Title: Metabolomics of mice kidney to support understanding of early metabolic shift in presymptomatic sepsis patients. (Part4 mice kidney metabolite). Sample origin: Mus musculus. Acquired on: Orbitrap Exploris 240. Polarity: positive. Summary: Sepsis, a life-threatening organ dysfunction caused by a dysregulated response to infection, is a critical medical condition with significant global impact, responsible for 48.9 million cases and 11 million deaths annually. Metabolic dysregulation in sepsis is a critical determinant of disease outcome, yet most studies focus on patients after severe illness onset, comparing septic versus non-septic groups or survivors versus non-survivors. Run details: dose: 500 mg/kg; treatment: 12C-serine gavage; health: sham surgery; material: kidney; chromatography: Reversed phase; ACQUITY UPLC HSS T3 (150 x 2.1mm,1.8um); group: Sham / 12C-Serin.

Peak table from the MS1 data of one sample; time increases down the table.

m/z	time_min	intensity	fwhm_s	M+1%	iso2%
383.229	4.59	1.2e6	3	20	-
344.147	4.59	1.1e6	3	14	-
104.071	4.59	1.0e6	3	-	-
229.118	4.59	7.5e5	3	-	-
283.129	4.59	4.7e5	2	-	-
310.140	4.59	4.0e5	3	-	-
255.134	4.59	3.1e5	3	-	-
437.741	4.59	3.0e5	3	-	-
381.230	4.59	2.5e5	3	-	-
197.090	4.59	2.0e5	3	-	-
297.108	4.59	2.0e5	3	-	-
245.077	4.61	9.8e5	3	-	-
468.220	4.61	2.6e5	3	-	-
154.123	4.61	2.5e5	2	-	-
118.123	4.61	1.9e5	3	-	-
217.118	4.62	4.6e5	3	-	-
150.058	4.62	3.4e5	3	13	-
350.181	4.63	4.4e5	3	-	-
464.801	4.63	4.0e5	3	60	-
407.178	4.63	3.9e5	3	-	-
422.256	4.63	1.9e5	2	-	-
278.117	4.65	8.3e5	3	-	-
232.129	4.65	7.5e5	3	-	-
214.119	4.65	6.8e5	3	-	-
287.669	4.65	6.3e5	2	-	-
215.103	4.65	5.8e5	4	8	-
74.096	4.65	3.1e5	14	-	-
259.129	4.65	2.3e5	4	-	-
261.090	4.65	1.9e5	3	-	-
235.119	4.65	1.7e5	3	-	-
112.050	4.66	6.6e5	3	-	-
196.181	4.66	5.1e5	3	-	-
86.060	4.66	2.8e5	4	-	-
388.256	4.66	2.6e5	3	-	-
259.104	4.66	2.4e5	4	-	-
299.119	4.67	8.6e5	3	-	-
373.256	4.67	3.8e5	3	-	-
383.138	4.67	3.4e5	3	-	-
277.137	4.67	1.9e5	3	-	-
586.849	4.67	1.9e5	3	67	-
